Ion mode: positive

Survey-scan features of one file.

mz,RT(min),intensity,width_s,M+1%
145.933,2.96,1.5e1,5,-
332.218,2.96,1.1e1,4,-
114.075,2.96,6.1e0,8,-
139.959,2.96,4.1e0,5,-
102.013,2.97,5.1e0,5,-
159.969,2.99,1.3e1,6,-
136.108,2.99,2.0e0,5,-
102.034,2.99,2.0e0,3,-
149.957,3.02,8.1e0,3,-
115.966,3.04,1.3e1,9,-
115.971,3.04,9.9e0,9,-
431.190,3.04,2.0e0,4,-
339.072,3.05,3.0e0,3,-
169.982,3.06,1.4e1,7,-
116.074,3.08,7.1e0,8,-
114.973,3.09,1.1e1,6,-
157.999,3.10,1.7e1,7,-
457.082,3.10,3.0e0,3,-
159.971,3.10,1.5e1,4,-
126.959,3.10,7.1e0,7,-
110.020,3.11,1.0e1,10,-
516.254,3.12,3.0e0,4,-
114.082,3.13,7.1e0,5,-
154.997,3.15,1.1e1,6,-
443.602,3.15,5.0e0,2,-
202.964,3.16,5.1e0,3,-
416.246,3.16,5.0e0,5,-
130.008,3.17,6.4e0,4,-
142.961,3.17,4.3e0,4,-
100.511,3.18,8.1e0,8,-
916.224,3.18,2.0e0,4,-
102.011,3.19,8.1e0,4,-
131.967,3.19,5.1e0,5,-
155.968,3.19,2.0e0,3,-
111.018,3.20,3.2e1,12,-
138.974,3.21,2.0e0,3,-
190.091,3.21,1.1e1,5,-
112.020,3.22,1.4e1,4,-
112.962,3.22,9.1e0,11,-
106.996,3.22,2.0e0,6,-
111.981,3.24,1.6e1,4,-
117.960,3.24,7.3e0,5,-
112.016,3.26,1.5e1,18,-
440.119,3.26,2.0e0,5,-
111.522,3.26,5.1e0,12,-
110.017,3.27,1.2e1,4,-
727.209,3.27,1.0e1,3,-
185.953,3.27,4.1e0,3,-
100.512,3.28,1.1e1,2,-
143.045,3.29,4.1e0,4,-
125.970,3.29,3.0e0,6,-
144.982,3.30,4.1e0,5,-
126.966,3.30,2.0e0,5,-
171.993,3.31,1.0e1,6,-
261.076,3.32,4.1e0,4,-
383.090,3.32,6.1e0,3,-
139.967,3.34,5.5e0,5,-
208.945,3.35,1.0e1,3,-
262.858,3.35,3.0e0,5,-
182.984,3.36,1.4e1,10,-
140.002,3.36,2.0e0,5,-
346.235,3.37,9.1e0,3,-
176.970,3.37,6.1e0,4,-
158.093,3.37,3.0e0,4,-
158.005,3.42,1.6e1,3,-
114.969,3.42,1.5e1,11,-
169.979,3.42,1.3e1,5,-
147.046,3.42,6.1e0,3,-
117.935,3.42,8.1e0,4,-
100.504,3.43,5.1e0,6,-
186.961,3.44,3.6e1,5,-
111.020,3.45,3.3e1,21,-
110.019,3.45,1.4e1,8,-
102.012,3.45,1.4e1,2,-
112.958,3.46,1.1e1,5,-
182.991,3.47,6.1e0,3,-
447.218,3.47,4.1e0,5,-
154.964,3.48,6.9e0,2,-
142.957,3.48,3.3e0,3,-
377.180,3.48,3.0e0,3,-
583.153,3.50,8.4e0,3,-
149.953,3.50,5.1e0,2,-
184.959,3.51,5.1e0,3,-
489.236,3.53,2.4e0,4,-
129.959,3.54,4.1e0,4,-
457.113,3.54,1.7e1,2,-
342.173,3.54,9.1e0,3,-
112.517,3.54,4.9e0,4,-
333.037,3.55,3.0e0,3,-
112.015,3.56,1.5e1,6,-
743.197,3.56,1.1e1,4,-
117.929,3.56,7.1e0,3,-
137.987,3.57,3.0e0,3,-
437.176,3.59,1.8e1,5,-
100.508,3.59,1.1e1,10,-
154.967,3.60,6.1e0,3,-
579.135,3.61,3.1e1,2,-
145.941,3.62,1.5e1,5,-
111.517,3.62,5.6e0,5,-
627.120,3.62,4.1e0,4,-
112.961,3.63,1.1e1,4,-
115.965,3.63,9.7e0,5,-
369.118,3.64,2.6e1,3,-
110.018,3.64,1.4e1,9,-
117.934,3.64,1.0e1,4,-
102.013,3.64,8.7e0,7,-
468.032,3.65,1.7e1,4,-
111.986,3.65,1.4e1,4,-
100.506,3.65,1.0e1,3,-
210.928,3.65,5.5e0,4,-
100.010,3.65,3.0e0,4,-
258.884,3.68,5.1e0,4,-
171.997,3.69,1.0e1,4,-
143.037,3.69,5.1e0,4,-
159.959,3.70,1.4e1,5,-
199.992,3.70,3.0e0,3,-
158.006,3.70,2.3e1,7,-
124.952,3.70,4.1e0,7,-
493.105,3.70,2.0e0,4,-
743.203,3.71,2.3e1,4,-
221.071,3.71,9.0e0,5,-
112.013,3.71,8.2e0,4,-
139.024,3.71,7.1e0,9,-
171.994,3.72,1.1e1,4,-
113.022,3.72,6.1e0,3,-
110.020,3.73,1.1e1,3,-
100.506,3.75,1.3e1,6,-
130.012,3.75,9.1e0,6,-
483.880,3.75,3.0e0,4,-
159.966,3.75,1.1e1,8,-
163.098,3.75,5.1e0,5,-
348.072,3.75,3.0e0,4,-
436.157,3.76,6.1e0,3,-
186.956,3.77,3.5e1,8,-
139.989,3.78,7.1e0,5,-
564.146,3.80,2.8e1,3,-
925.130,3.80,1.9e1,2,47
607.104,3.80,1.7e1,3,-
338.551,3.81,3.7e1,7,51
634.559,3.81,2.3e1,3,-
675.079,3.81,2.1e1,3,-
115.963,3.81,1.1e1,3,-
177.054,3.82,5.4e0,3,-
407.165,3.82,4.1e0,4,-
408.179,3.86,2.2e1,2,-
130.010,3.86,6.1e0,5,-
112.015,3.86,1.6e1,6,-
597.137,3.87,3.0e1,4,-
117.932,3.88,9.1e0,4,-
141.956,3.89,3.7e1,4,-
169.973,3.89,1.0e1,5,-
159.958,3.89,1.0e1,4,-
112.019,3.90,1.2e1,3,-
667.086,3.92,2.2e1,5,-
111.989,3.92,1.5e1,3,-
609.138,3.92,3.5e1,4,-
627.151,3.92,2.3e1,4,-
143.960,3.92,1.0e1,4,-
610.754,3.92,7.8e0,3,-
629.141,3.93,3.0e0,4,-
488.271,3.96,7.1e0,6,-
100.511,3.97,8.1e0,6,-
154.994,3.97,1.2e1,6,-
175.147,3.98,2.2e1,3,-
117.936,3.98,7.9e0,6,-
124.954,3.98,4.6e0,5,-
596.171,4.00,3.7e1,3,-
115.963,4.01,1.5e1,7,-
126.955,4.01,4.4e0,4,-
141.961,4.02,3.5e1,16,-
169.978,4.02,1.6e1,8,-
114.974,4.02,1.0e1,7,-
111.983,4.03,1.3e1,10,-
156.982,4.03,1.1e1,5,-
130.011,4.03,4.1e0,3,-
355.065,4.03,3.0e0,3,-
143.041,4.03,4.2e0,8,-
652.808,4.04,2.3e1,2,52
1695.448,4.06,3.2e1,3,-
1747.356,4.07,3.8e1,3,-
728.216,4.07,1.5e1,3,-
139.025,4.07,5.1e0,4,-
113.961,4.08,3.1e1,3,-
236.940,4.10,7.1e0,5,-
159.962,4.11,1.2e1,4,-
151.043,4.12,3.6e1,3,-
757.233,4.13,1.6e1,3,-
431.094,4.13,1.5e1,3,-
447.087,4.13,1.1e1,3,-
171.995,4.13,1.0e1,10,-
145.929,4.14,1.3e1,5,-
141.962,4.15,3.4e1,3,-
592.110,4.15,2.7e1,4,-
330.548,4.15,2.4e1,4,-
331.560,4.15,1.3e1,5,-
621.085,4.15,4.1e0,3,-
1183.214,4.16,2.9e1,3,-
112.011,4.16,1.6e1,4,-
330.053,4.16,5.1e0,3,-
664.078,4.17,3.2e1,5,59
114.973,4.17,1.3e1,2,-
312.196,4.17,6.1e0,4,-
143.045,4.21,4.1e0,4,-
177.055,4.23,2.4e1,4,-
362.112,4.25,3.0e0,3,-
141.960,4.26,3.0e1,7,-
156.967,4.28,1.0e1,4,-
102.013,4.29,1.2e1,6,-
145.931,4.30,1.4e1,9,-
611.184,4.31,1.5e1,3,-
111.019,4.32,3.8e1,16,-
577.145,4.32,1.3e1,5,-
100.506,4.32,9.1e0,4,-
126.956,4.32,4.2e0,8,-
154.972,4.33,8.1e0,2,-
114.962,4.33,8.1e0,5,-
111.983,4.34,2.0e1,6,-
535.151,4.35,1.2e1,3,-
113.013,4.35,4.1e0,3,-
114.969,4.36,9.1e0,5,-
816.201,4.36,9.1e0,2,-
199.985,4.36,6.1e0,3,-
141.962,4.37,3.5e1,10,-
1021.236,4.38,1.0e1,3,-
116.974,4.38,5.1e0,9,-
473.035,4.38,4.1e0,5,-
337.069,4.39,2.2e1,3,-
156.967,4.39,1.3e1,9,-
115.966,4.39,1.3e1,16,-
100.015,4.39,5.1e0,3,-
421.064,4.41,1.7e1,3,-
1302.247,4.42,3.5e1,4,126
801.194,4.42,2.6e1,3,-
843.139,4.42,1.7e1,2,-
111.517,4.46,7.4e0,7,-
139.993,4.47,1.1e1,7,-
556.201,4.47,6.1e0,4,-
804.424,4.47,1.5e1,3,-
110.019,4.47,1.5e1,5,-
186.956,4.48,3.2e1,4,-
611.156,4.48,1.8e1,11,-
736.727,4.49,1.2e1,3,-
100.504,4.50,9.0e0,7,-
140.962,4.51,5.2e0,4,-
154.964,4.51,4.1e0,5,-
111.983,4.52,2.4e1,3,-
159.963,4.52,1.7e1,5,-
171.995,4.52,1.5e1,3,-
141.956,4.52,3.7e1,3,-
802.221,4.52,1.8e1,5,-
716.133,4.52,1.5e1,2,-
565.152,4.53,2.9e1,3,-
156.971,4.53,1.6e1,4,-
126.963,4.53,8.1e0,3,-
112.017,4.55,1.9e1,8,-
211.097,4.55,7.1e0,4,-
810.116,4.58,6.1e0,3,-
141.962,4.58,3.6e1,3,-
115.965,4.58,1.3e1,7,-
303.887,4.61,1.0e1,3,-
594.142,4.61,9.5e0,4,-
163.128,4.63,3.0e1,3,-
554.209,4.63,1.4e1,2,-
341.141,4.66,2.2e1,4,-
115.971,4.66,1.4e1,3,-
139.981,4.66,9.1e0,4,-
267.165,4.66,5.1e0,7,-
195.927,4.66,3.0e0,4,-
130.011,4.68,1.1e1,5,-
626.181,4.68,8.1e0,3,-
111.521,4.69,6.1e0,8,-
158.002,4.72,2.0e1,20,-
154.993,4.73,9.4e0,4,-
159.959,4.74,1.5e1,6,-
145.930,4.74,1.4e1,15,-
100.511,4.75,1.1e1,4,-
345.271,4.76,7.6e0,2,-
102.013,4.78,1.1e1,6,-
131.962,4.78,5.4e0,4,-
114.968,4.79,1.5e1,3,-
137.965,4.79,5.1e0,4,-
117.933,4.80,8.1e0,4,-
110.019,4.81,1.8e1,6,-
892.136,4.82,2.0e0,4,-
140.998,4.83,4.1e0,4,-
420.077,4.84,1.6e1,3,-
156.965,4.84,1.1e1,8,-
126.957,4.84,1.0e1,2,-
1655.366,4.85,3.0e1,3,-
149.957,4.85,5.3e0,4,-
840.167,4.85,1.3e1,4,-
427.570,4.85,1.1e1,2,-
776.241,4.86,1.5e1,5,-
1256.185,4.86,6.1e0,4,-
793.189,4.87,3.0e1,3,-
649.094,4.87,2.8e1,3,-
826.131,4.87,2.7e1,3,-
413.060,4.87,2.5e1,5,-
414.063,4.88,2.2e1,4,-
199.992,4.89,4.1e0,3,-
112.019,4.90,1.3e1,6,-
115.962,4.93,1.3e1,7,-
112.016,4.94,2.0e1,26,-
110.018,4.94,1.6e1,8,-
171.993,4.94,1.5e1,7,-
100.508,4.95,1.3e1,9,-
495.135,4.96,1.6e1,3,-
619.201,4.98,4.1e0,2,-
115.965,4.99,1.6e1,5,-
700.185,5.00,3.1e1,2,-
208.947,5.00,7.1e0,2,-
677.211,5.01,5.1e0,4,-
510.239,5.02,1.3e1,3,-
620.151,5.03,3.0e0,5,-
569.815,5.04,2.8e1,5,-
111.981,5.04,2.2e1,12,-
638.176,5.04,1.7e1,4,-
801.197,5.04,1.6e1,5,-
303.879,5.04,9.1e0,4,-
356.125,5.05,5.1e0,5,-
158.006,5.06,2.4e1,6,-
117.936,5.06,7.1e0,3,-
117.961,5.07,4.1e0,3,-
143.962,5.09,1.0e1,2,-
126.953,5.10,6.1e0,3,-
113.023,5.11,3.0e0,5,-
318.026,5.12,2.3e1,4,-
742.206,5.12,1.7e1,3,-
112.957,5.13,1.1e1,6,-
130.003,5.13,1.0e1,4,-
787.201,5.14,3.7e1,4,46
133.099,5.14,1.1e1,2,-
112.515,5.14,4.1e0,6,-
110.519,5.15,3.0e0,5,-
805.182,5.15,3.0e0,4,-
111.987,5.16,1.8e1,7,-
236.937,5.17,4.1e0,4,-
112.013,5.18,2.0e1,7,-
115.971,5.18,1.8e1,4,-
139.986,5.18,8.1e0,4,-
101.006,5.18,2.1e0,4,-
158.003,5.18,2.2e1,13,-
145.931,5.18,1.8e1,8,-
799.171,5.18,1.7e1,4,-
279.151,5.18,3.0e0,2,-
143.042,5.22,5.1e0,4,-
115.962,5.23,1.1e1,6,-
102.014,5.23,9.5e0,4,-
236.942,5.24,1.0e1,4,-
100.506,5.24,9.9e0,5,-
102.030,5.24,9.1e0,5,-
123.044,5.25,1.1e1,3,-
231.971,5.25,8.1e0,3,-
112.018,5.27,2.3e1,4,-
114.974,5.27,1.0e1,4,-
110.020,5.28,1.4e1,10,-
149.025,5.28,9.6e0,4,-
522.247,5.29,1.9e1,3,-
610.077,5.29,5.1e0,4,-
757.195,5.29,3.1e1,4,-
1041.170,5.29,2.2e1,2,-
634.076,5.29,1.5e1,4,-
605.083,5.29,1.3e1,4,-
117.958,5.29,1.0e1,3,-
546.040,5.30,2.8e1,5,-
157.999,5.30,2.1e1,6,-
426.029,5.30,1.2e1,4,-
1009.220,5.31,2.8e1,3,-
111.522,5.33,7.3e0,2,-
507.120,5.34,1.8e1,4,-
111.983,5.35,1.7e1,5,-
100.509,5.36,1.3e1,4,-
191.143,5.36,1.1e1,3,-
177.049,5.36,3.0e0,5,-
154.980,5.38,1.1e1,7,-
835.260,5.39,3.1e1,4,-
102.029,5.39,8.1e0,6,-
143.046,5.39,4.6e0,4,-
130.014,5.40,9.4e0,3,-
171.990,5.42,1.5e1,4,-
111.515,5.42,5.1e0,4,-
751.248,5.42,5.1e0,6,-
169.978,5.45,2.1e1,9,-
145.926,5.45,1.0e1,7,-
720.205,5.46,1.4e1,4,-
117.938,5.46,1.2e1,4,-
140.996,5.46,6.1e0,5,-
110.017,5.47,2.2e1,10,-
156.963,5.47,1.1e1,4,-
115.966,5.48,1.4e1,7,-
744.212,5.49,2.2e1,4,-
158.003,5.50,1.9e1,15,-
169.983,5.50,1.3e1,3,-
111.985,5.51,2.2e1,11,-
160.963,5.51,6.1e0,3,-
745.188,5.51,1.9e1,5,-
124.956,5.51,7.1e0,6,-
692.186,5.51,6.1e0,4,-
156.969,5.53,1.6e1,3,-
451.226,5.54,9.1e0,4,-
